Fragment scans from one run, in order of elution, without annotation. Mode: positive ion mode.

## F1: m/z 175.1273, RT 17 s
70.071:9999; 71.074:358; 72.087:505; 84.086:673; 87.048:308; 98.065:716; 101.012:713; 105.008:834; 112.091:455; 113.075:1210; 116.075:1483; 116.990:308; 119.021:591; 130.100:1898; 131.023:315; 139.028:355; 158.094:344; 159.082:358

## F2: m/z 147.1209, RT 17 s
67.058:491; 70.070:409; 82.071:294; 84.049:3901; 84.086:9999; 85.033:327; 85.053:361; 85.092:1142; 86.064:368; 86.101:725; 87.033:309; 87.049:848; 100.117:1276; 102.056:476; 112.078:327; 119.021:331; 130.056:450; 133.038:331

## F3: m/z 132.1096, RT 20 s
69.076:1155; 70.070:1391; 84.050:1032; 84.087:2573; 85.089:416; 86.102:9999; 86.994:478; 87.105:380; 105.058:416; 121.036:406; 132.107:935

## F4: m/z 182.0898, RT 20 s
84.086:472; 91.059:9999; 92.062:572; 95.054:3791; 103.059:490; 104.110:450; 105.049:947; 107.053:1764; 118.070:641; 119.053:5341; 120.055:306; 123.049:4379; 131.024:719; 136.080:6542; 137.083:587; 147.048:773; 148.042:396; 149.033:645

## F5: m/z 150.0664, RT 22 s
61.017:3134; 82.019:1156; 84.049:9999; 85.051:1411; 86.998:7538; 87.032:1450; 96.993:1959; 100.029:3259; 102.060:1809; 104.055:1175; 105.008:8588; 110.012:1241; 110.040:3598; 123.018:2724; 128.024:3820; 133.038:1947; 135.034:4526; 146.035:1659

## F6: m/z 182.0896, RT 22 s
77.043:438; 84.087:297; 91.059:9999; 92.062:528; 95.054:3896; 103.057:258; 105.050:998; 107.054:1699; 109.070:552; 118.069:797; 119.054:6327; 123.048:4611; 131.025:349; 136.080:7065; 137.085:630; 147.049:826; 148.042:399; 149.033:316

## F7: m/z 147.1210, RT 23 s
61.017:1503; 84.049:9999; 84.086:7743; 85.049:413; 85.093:2077; 87.036:388; 91.058:968; 100.116:5580; 105.009:610

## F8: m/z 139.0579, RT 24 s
66.041:1095; 68.055:897; 81.050:2656; 82.043:652; 93.049:9999; 94.049:1711; 95.065:2983; 96.070:475; 110.040:4548; 119.040:3630; 120.043:709; 121.044:6386; 122.046:887; 123.060:1205; 137.050:6630

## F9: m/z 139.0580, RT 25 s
66.041:312; 68.056:575; 81.050:1775; 82.046:477; 92.029:358; 92.062:315; 93.050:9999; 94.046:1120; 95.065:2317; 103.059:288; 105.048:272; 110.040:2053; 111.042:337; 112.045:407; 119.040:3354; 120.039:640; 121.044:5185; 137.050:5952

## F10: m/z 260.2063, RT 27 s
84.050:1210; 84.086:9999; 85.090:901; 86.101:3606; 114.059:751; 125.001:741; 129.107:1123; 130.055:2444; 130.091:2062; 132.106:1971; 147.020:677; 147.080:1006; 147.116:774; 168.104:788; 170.085:1177; 195.116:3825; 196.117:727; 213.128:3091

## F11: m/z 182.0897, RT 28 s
77.044:614; 91.059:9999; 92.062:620; 95.054:4231; 103.059:304; 105.049:1154; 107.054:2086; 109.069:395; 118.069:608; 119.053:5942; 120.057:357; 123.049:4628; 124.053:293; 136.080:6518; 137.083:414; 147.049:708; 148.045:290; 149.033:251

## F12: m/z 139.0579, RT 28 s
66.042:284; 81.049:464; 82.046:986; 83.030:367; 92.028:590; 92.061:691; 93.050:4155; 94.045:1404; 95.053:608; 110.040:5932; 111.042:835; 119.040:6039; 120.023:478; 120.046:835; 121.044:2209; 137.050:9999; 139.055:989

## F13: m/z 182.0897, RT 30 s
77.044:550; 84.086:340; 91.059:9999; 92.063:657; 95.054:4873; 103.059:396; 105.050:1333; 107.054:2223; 109.069:495; 118.070:793; 119.054:6118; 120.058:469; 123.048:4697; 124.052:335; 136.080:6948; 137.083:615; 147.048:770; 165.058:324

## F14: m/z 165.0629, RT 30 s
77.044:2043; 84.086:1093; 84.966:1382; 91.059:2627; 95.054:9999; 102.976:596; 103.058:1745; 104.054:1179; 105.050:5585; 110.075:709; 119.055:1775; 123.049:2484; 124.056:566; 130.092:575; 133.057:1075; 149.052:721; 159.035:592; 160.045:531

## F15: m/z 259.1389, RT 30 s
84.050:881; 84.086:9999; 86.102:3366; 114.059:580; 122.099:472; 125.005:682; 129.107:851; 130.054:2054; 130.091:932; 132.108:1142; 142.054:793; 147.080:616; 147.118:790; 162.063:440; 168.106:1930; 170.084:1573; 195.117:4484; 213.127:3686

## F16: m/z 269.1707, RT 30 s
83.065:848; 84.086:586; 86.103:348; 93.050:1009; 110.076:9999; 111.078:621; 119.053:256; 120.087:349; 122.075:227; 136.066:2729; 137.050:8212; 138.051:413; 152.061:1209; 153.063:224; 156.081:455; 178.137:442; 223.157:221; 251.153:243

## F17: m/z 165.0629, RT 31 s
77.044:2798; 84.085:1016; 84.966:1028; 91.059:4311; 95.054:9999; 96.059:774; 102.974:569; 103.057:1032; 104.055:905; 105.049:6000; 107.053:565; 119.054:2888; 120.088:668; 123.048:4079; 124.054:716; 133.055:983; 144.032:598; 159.036:1204

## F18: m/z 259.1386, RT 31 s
84.049:837; 84.086:9999; 85.090:1023; 86.101:2369; 114.059:950; 125.006:605; 129.106:666; 130.054:2223; 130.090:1366; 132.105:904; 142.054:1332; 147.080:783; 147.118:533; 168.107:1440; 170.084:1849; 195.116:4475; 213.127:3154; 254.059:655

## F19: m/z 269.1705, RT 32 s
83.065:810; 84.086:520; 86.102:352; 93.049:463; 110.076:9999; 111.078:376; 119.053:341; 130.089:273; 136.066:3335; 137.050:5644; 138.053:425; 150.059:279; 152.060:1030; 156.082:259; 178.137:558; 251.153:208

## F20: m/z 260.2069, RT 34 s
84.051:1395; 84.086:9999; 85.091:590; 86.102:6703; 102.060:608; 112.054:525; 114.058:612; 125.004:826; 129.108:661; 130.055:5341; 130.090:2059; 132.106:2905; 142.055:670; 147.080:1871; 147.118:931; 195.115:1604; 213.127:1340; 254.057:1557

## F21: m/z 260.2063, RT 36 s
84.050:3681; 84.086:9999; 86.101:6952; 129.107:1374; 130.054:7904; 130.091:2387; 132.108:1247; 143.025:981; 147.019:1017; 147.081:2423; 147.116:2184; 148.065:902; 161.035:1066; 195.117:2325; 213.127:2042; 215.141:1278; 254.057:3130; 255.059:897

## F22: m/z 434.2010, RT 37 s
110.074:1802; 127.091:4737; 129.106:1995; 130.094:1923; 147.082:2392; 147.118:4256; 159.064:1995; 169.101:9999; 193.052:2032; 201.075:5518; 235.059:2128; 272.141:1839; 304.116:1731; 306.134:3558; 323.158:6359; 374.165:1972; 392.182:4857; 416.180:1768

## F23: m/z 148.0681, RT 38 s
68.987:622; 84.050:9999; 84.086:8817; 85.035:811; 86.997:2408; 91.060:1201; 96.994:665; 100.029:646; 100.116:713; 102.059:555; 103.059:1299; 105.008:2627; 120.085:597; 123.018:1122; 128.026:909; 128.054:622; 130.090:616; 133.034:720

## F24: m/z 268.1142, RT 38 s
72.087:279; 84.086:661; 86.101:270; 110.076:1406; 120.085:701; 122.076:285; 123.050:591; 129.107:291; 136.066:9999; 137.050:5722; 137.112:858; 147.049:302; 150.059:442; 152.062:2362; 161.033:249; 165.059:362; 221.168:1197; 266.187:430

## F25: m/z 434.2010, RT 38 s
84.086:1605; 86.101:1631; 110.077:2717; 127.091:3367; 129.108:2222; 130.055:1406; 130.092:1466; 147.117:2915; 151.090:2109; 159.063:1901; 169.101:9999; 183.118:2239; 201.074:7280; 289.170:3724; 306.135:2534; 323.163:2925; 392.182:3367; 416.181:1840

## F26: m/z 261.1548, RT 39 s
84.049:2588; 84.086:9999; 86.101:6635; 102.060:1294; 110.076:1284; 129.107:1316; 130.054:4126; 130.090:2352; 147.017:954; 147.078:878; 148.066:1710; 170.084:1158; 195.118:1483; 213.127:1326; 236.047:927; 246.090:2347; 254.057:3230; 255.058:909

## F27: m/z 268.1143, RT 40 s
84.085:499; 86.101:213; 103.060:225; 110.076:738; 119.041:429; 120.085:717; 123.049:333; 129.107:208; 136.066:9999; 137.050:5888; 137.111:312; 138.053:318; 150.060:374; 152.061:2595; 153.061:259; 165.058:220; 221.168:865; 266.191:283

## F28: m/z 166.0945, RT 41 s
77.044:420; 79.060:418; 91.059:724; 93.075:662; 95.054:463; 103.059:7553; 104.062:581; 105.049:1158; 107.054:243; 118.069:210; 119.078:212; 120.085:9999; 121.089:886

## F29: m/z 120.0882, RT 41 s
77.044:3718; 78.050:388; 91.060:2861; 95.054:3122; 102.050:571; 103.059:9999; 104.063:853; 105.049:5102; 106.053:567; 118.070:614; 120.086:806

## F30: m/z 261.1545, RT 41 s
69.077:1476; 84.048:2854; 84.086:5317; 86.101:9999; 102.059:1327; 110.076:2248; 120.084:948; 129.107:1532; 130.054:4240; 130.091:1833; 142.052:1076; 147.117:1777; 148.064:3161; 170.086:1214; 195.115:1413; 213.127:1019; 246.090:2788; 254.059:1777

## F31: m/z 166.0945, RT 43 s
77.044:444; 79.060:508; 91.059:764; 93.075:688; 95.054:458; 103.059:7558; 104.062:589; 105.049:1172; 107.054:208; 119.077:251; 120.085:9999; 121.088:786

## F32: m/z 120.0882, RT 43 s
77.044:3798; 91.059:4228; 93.074:373; 95.054:3178; 96.059:310; 102.049:421; 103.059:9999; 104.062:1047; 105.050:6479; 106.051:601; 118.069:1030; 120.085:1070

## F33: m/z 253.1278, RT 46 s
84.085:2187; 91.058:703; 110.076:1092; 118.069:901; 119.053:2622; 120.085:2646; 123.048:3403; 129.107:654; 130.091:1633; 136.078:9999; 137.050:4909; 137.081:1279; 147.048:2015; 147.117:929; 149.075:735; 161.076:792; 165.059:5737; 182.086:1474

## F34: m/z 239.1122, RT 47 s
84.084:652; 86.100:573; 91.059:685; 95.054:514; 110.074:410; 119.054:2109; 123.049:3281; 129.108:483; 130.091:648; 136.080:9999; 137.084:812; 147.048:1551; 150.059:2844; 162.057:1102; 165.060:2810; 175.123:419; 179.058:708; 182.085:590

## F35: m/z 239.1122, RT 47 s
84.086:829; 86.103:413; 91.060:1269; 95.054:658; 110.075:547; 119.054:2330; 123.048:3740; 130.090:640; 132.050:445; 136.080:9999; 137.082:579; 147.049:1050; 150.059:2517; 151.061:406; 162.060:1509; 165.059:2583; 179.061:574; 182.086:731

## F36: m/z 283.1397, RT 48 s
72.086:1063; 74.066:853; 84.085:1002; 110.076:780; 119.053:846; 120.086:4357; 123.049:1452; 123.096:1113; 130.091:898; 135.035:983; 136.080:5307; 146.065:2080; 150.083:821; 152.060:9999; 153.046:992; 165.060:1966; 182.085:1167; 188.076:1266

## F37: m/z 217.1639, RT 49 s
70.071:3247; 72.086:9999; 73.089:807; 84.086:2514; 86.102:4467; 91.059:696; 100.080:659; 116.074:6025; 118.091:1084; 120.084:709; 125.076:1719; 129.106:782; 130.069:801; 130.090:1583; 132.105:1127; 169.069:856; 173.133:622; 202.098:986

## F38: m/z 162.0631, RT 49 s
77.045:1128; 79.061:1946; 89.044:4965; 91.060:1153; 95.055:2428; 103.059:4802; 105.048:2776; 106.069:2502; 107.053:3374; 115.058:988; 116.054:9999; 117.060:2232; 120.085:5722; 132.049:1122; 133.057:3117; 134.064:5107; 144.050:3342; 162.059:4521

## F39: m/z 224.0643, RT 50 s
84.087:316; 89.044:225; 106.070:466; 107.054:264; 116.054:1428; 120.084:210; 134.064:1982; 144.049:1730; 162.059:9999; 163.062:541; 164.038:720

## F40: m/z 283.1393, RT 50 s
72.087:1996; 74.066:2352; 84.085:1899; 120.085:8022; 121.090:1207; 123.049:3962; 123.095:2086; 130.090:1423; 136.080:9999; 146.064:3408; 147.047:1451; 150.083:2539; 152.060:7133; 162.063:1372; 165.059:5268; 177.059:1649; 182.085:2159; 188.076:2358

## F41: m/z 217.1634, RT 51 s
70.071:2578; 72.086:9999; 73.091:853; 84.086:1060; 84.964:474; 86.101:3073; 110.075:1250; 116.076:7216; 117.079:634; 118.089:859; 119.055:563; 120.084:533; 125.075:889; 130.092:693; 132.106:2103; 136.080:486; 173.130:586; 202.101:983

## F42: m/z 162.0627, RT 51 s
77.046:1113; 89.044:6655; 91.060:1296; 95.053:781; 103.059:6889; 105.049:2060; 106.069:2119; 107.054:2492; 116.054:8578; 117.039:876; 117.059:1279; 120.085:9999; 133.056:2878; 134.064:6659; 135.069:645; 144.051:5102; 145.056:722; 162.059:5644

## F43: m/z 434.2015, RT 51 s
72.086:1758; 120.086:1842; 127.091:3103; 151.091:1400; 159.063:1767; 166.092:1516; 169.101:9999; 201.072:5826; 235.061:1375; 257.201:1808; 272.147:1904; 289.177:2429; 306.133:1804; 323.159:3891; 347.161:1370; 374.169:1679; 392.183:4078; 416.181:1950

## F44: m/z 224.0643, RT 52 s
84.087:360; 106.069:368; 107.054:302; 116.054:1083; 120.084:299; 134.064:2355; 136.044:220; 144.049:1859; 162.059:9999; 163.063:746; 164.039:613; 178.077:213

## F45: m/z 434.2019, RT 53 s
120.085:3117; 127.091:3475; 159.064:1715; 166.089:1683; 169.101:9999; 201.072:8889; 235.059:1770; 240.173:2295; 257.200:3585; 272.144:2593; 289.175:1820; 306.136:2446; 323.162:4202; 347.163:1476; 374.169:2450; 375.162:1389; 392.180:5613; 416.178:2841

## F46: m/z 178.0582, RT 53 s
70.070:424; 81.039:1210; 84.086:827; 104.055:539; 106.035:545; 108.051:509; 109.032:600; 110.076:403; 120.083:696; 132.050:1382; 133.054:464; 150.059:9999; 151.065:504; 160.081:666; 178.056:676

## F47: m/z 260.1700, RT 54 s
83.065:3527; 84.049:9999; 84.086:911; 86.101:8129; 101.076:1400; 102.060:1000; 110.075:769; 129.070:832; 129.106:1042; 130.090:1390; 132.107:4455; 143.125:790; 156.107:695; 175.123:890; 196.148:1379; 197.131:3364; 242.153:6044; 243.152:1069

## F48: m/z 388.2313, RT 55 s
84.049:521; 101.076:624; 110.076:664; 120.085:9999; 121.088:1176; 129.107:501; 130.054:1185; 131.053:707; 147.079:953; 148.062:506; 149.064:501; 162.059:1159; 166.091:6762; 167.093:612; 175.123:524; 196.148:1233; 197.133:1633; 214.159:503

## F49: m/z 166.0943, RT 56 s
77.044:428; 79.060:475; 91.059:819; 93.075:663; 95.054:503; 103.059:7748; 104.062:627; 105.049:1138; 107.054:246; 119.077:208; 120.085:9999; 121.088:823

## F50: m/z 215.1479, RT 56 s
70.071:3586; 72.086:3840; 84.087:595; 84.964:488; 86.101:976; 105.051:515; 110.074:1142; 116.075:9999; 117.075:472; 125.074:617; 196.063:445

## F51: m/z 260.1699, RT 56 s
83.066:3369; 84.050:9999; 84.086:1799; 85.052:731; 86.101:7909; 87.106:757; 101.074:1176; 110.077:721; 120.085:956; 129.071:803; 129.108:726; 130.093:1089; 132.106:3911; 143.121:874; 147.119:736; 196.146:1789; 197.132:3337; 242.154:4477

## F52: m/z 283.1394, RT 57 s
72.086:1542; 74.065:904; 103.059:1465; 120.086:9999; 121.087:710; 123.048:963; 130.090:837; 132.086:2021; 134.101:705; 136.080:4626; 146.063:2044; 147.050:968; 150.079:809; 153.045:778; 159.095:873; 165.059:2668; 182.085:1085; 188.074:1904

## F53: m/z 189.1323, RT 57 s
84.086:1756; 86.101:9999; 87.105:539; 118.975:370; 130.072:379; 130.091:1040; 132.107:1752; 143.123:586

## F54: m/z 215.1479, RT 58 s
70.071:3220; 72.085:3003; 84.086:680; 84.964:496; 86.101:962; 91.060:471; 110.074:798; 116.075:9999; 120.088:435; 125.072:537; 130.091:420; 147.120:522; 158.099:404

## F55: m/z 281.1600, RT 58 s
70.072:545; 72.085:553; 84.050:514; 91.058:587; 103.060:966; 110.076:529; 116.075:638; 120.085:9999; 121.090:1078; 123.048:892; 136.080:4157; 137.081:699; 147.117:691; 151.128:1036; 165.061:1299; 182.086:1059; 235.184:3203; 281.158:622

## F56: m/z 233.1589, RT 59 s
70.071:821; 74.066:9999; 84.049:909; 84.086:1455; 86.101:7612; 110.071:757; 120.085:2135; 126.134:751; 129.104:481; 130.076:463; 132.085:622; 132.107:4775; 133.108:663; 136.080:610; 142.125:1056; 158.062:469; 169.138:1038; 187.149:1349

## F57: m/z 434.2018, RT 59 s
112.044:1163; 127.091:3601; 159.062:1523; 169.101:9999; 183.117:1237; 201.072:7176; 235.061:1962; 240.173:1405; 257.200:1987; 272.146:1589; 289.173:1607; 306.133:2065; 323.159:3296; 347.158:1185; 374.170:1631; 392.181:4883; 416.181:2862; 417.169:1066

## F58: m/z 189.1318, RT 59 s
69.076:593; 84.086:2120; 86.102:9999; 87.106:384; 105.048:384; 130.092:626; 132.106:2301; 143.124:380

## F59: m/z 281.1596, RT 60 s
70.071:1350; 72.087:1712; 84.087:1316; 86.103:1038; 103.059:1492; 110.075:828; 119.054:1032; 120.086:9999; 123.047:1117; 123.084:845; 129.107:890; 130.089:873; 136.080:5024; 147.048:959; 151.129:1571; 165.059:2387; 235.184:4611; 236.188:970

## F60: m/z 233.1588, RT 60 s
69.075:641; 72.090:408; 74.066:9999; 84.049:1056; 84.086:1849; 86.102:7758; 110.076:1002; 116.074:478; 120.085:738; 124.115:420; 126.133:447; 130.069:749; 132.105:3376; 136.082:979; 142.128:703; 143.126:509; 169.136:552; 187.150:1694

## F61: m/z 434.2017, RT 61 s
127.091:2709; 151.091:889; 159.063:1314; 169.101:9999; 183.117:1167; 201.073:6797; 235.060:1448; 240.174:1883; 257.201:2126; 272.146:1911; 289.173:1823; 306.132:1455; 323.160:4151; 374.172:2122; 392.181:3668; 393.184:1003; 416.180:2421; 417.169:1022

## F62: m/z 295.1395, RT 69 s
70.072:470; 84.051:565; 84.085:1014; 86.101:727; 103.060:1106; 110.075:702; 116.071:403; 120.085:9999; 121.090:1131; 130.092:1069; 147.119:861; 148.063:370; 149.028:416; 157.139:420; 162.058:416; 166.076:881; 231.109:333; 293.113:428

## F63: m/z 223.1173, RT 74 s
84.086:648; 103.059:1535; 104.057:494; 107.056:1300; 108.072:724; 118.070:812; 120.085:9999; 123.048:592; 130.069:922; 132.081:850; 134.065:1623; 146.063:1190; 186.096:680

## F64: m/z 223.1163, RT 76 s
84.087:535; 95.054:713; 98.989:986; 103.060:1954; 107.055:523; 108.073:576; 120.086:9999; 121.090:630; 123.047:535; 130.070:886; 132.049:743; 132.083:951; 134.064:2323; 143.076:565; 146.065:1158; 150.058:553; 158.066:713; 185.083:505

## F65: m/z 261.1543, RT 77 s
70.071:462; 84.050:9999; 84.085:1213; 85.037:509; 86.102:7201; 102.060:2939; 103.060:1213; 120.085:1038; 129.109:524; 130.090:822; 132.106:5268; 136.083:812; 143.122:1265; 147.116:565; 152.110:622; 197.132:3022; 242.153:730; 243.136:539

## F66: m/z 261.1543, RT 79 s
84.049:9999; 84.086:750; 86.101:7978; 91.058:491; 101.074:491; 102.060:3195; 110.079:665; 120.084:925; 129.108:496; 130.092:1326; 132.106:5878; 136.077:500; 137.026:561; 143.122:1109; 147.116:637; 152.110:514; 197.133:2453; 242.153:590

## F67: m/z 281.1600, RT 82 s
72.087:2519; 91.058:1315; 110.072:566; 116.076:1955; 118.070:677; 119.053:1842; 123.049:870; 136.080:9999; 137.082:798; 141.106:530; 144.085:486; 146.064:862; 147.047:530; 150.082:1338; 165.059:1858; 169.136:478; 182.087:790; 188.076:525

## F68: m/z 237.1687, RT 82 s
72.086:1017; 84.085:1080; 103.059:1745; 107.053:7260; 110.076:1036; 120.085:9999; 121.071:766; 121.089:646; 129.107:559; 130.068:690; 130.091:873; 136.080:634; 146.058:489; 147.122:854; 149.067:678; 177.060:496; 220.138:1167; 221.135:603

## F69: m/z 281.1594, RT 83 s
70.071:532; 72.086:3042; 84.086:573; 91.059:1540; 113.111:564; 116.076:2193; 119.053:1754; 123.048:692; 134.065:634; 136.080:9999; 137.084:892; 141.108:862; 146.064:675; 147.049:799; 150.082:1573; 165.059:2223; 166.062:396; 182.086:826

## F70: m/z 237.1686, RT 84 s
84.086:1517; 86.101:455; 103.058:2400; 107.054:9228; 108.059:502; 110.075:665; 120.086:9999; 121.088:904; 136.088:519; 146.059:671; 147.119:461; 149.063:467; 175.116:514; 220.136:1431

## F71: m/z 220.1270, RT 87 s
86.104:538; 90.060:625; 103.058:1136; 107.066:1183; 108.073:904; 110.077:737; 120.085:9999; 130.072:611; 134.066:810; 166.091:525; 185.086:1980; 186.093:2033

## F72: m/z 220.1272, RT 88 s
84.088:768; 103.060:1349; 107.066:922; 108.074:1002; 120.085:9999; 123.052:561; 124.078:848; 131.055:615; 166.090:534; 185.085:2291; 186.095:2224

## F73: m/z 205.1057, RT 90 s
91.059:566; 115.059:1803; 116.061:471; 117.061:1182; 118.070:9115; 119.073:568; 130.070:1639; 132.085:4006; 142.069:2500; 143.077:4885; 144.046:817; 144.085:4650; 146.064:9999; 147.067:1023; 159.095:1766; 162.060:880; 170.063:2281; 188.076:1588

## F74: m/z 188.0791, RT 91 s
84.086:1804; 86.102:940; 91.060:1993; 115.058:3757; 116.064:592; 117.063:2179; 118.070:9999; 119.074:918; 130.069:362; 130.089:652; 142.069:2551; 143.077:9096; 144.084:2876; 145.089:348; 146.064:4265; 147.069:301; 155.066:537; 170.063:1294

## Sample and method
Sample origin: Mus musculus
Mass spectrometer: impact
Extract: 50% methanol
Material: feces
Treatment: uninfected control
Latitude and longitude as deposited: 32.84 N, 117.26 W
Method: LC-MS C18 positive ESI, maXis Impact
Infection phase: post
Health: healthy
Time: day 14 post-infection
Accession: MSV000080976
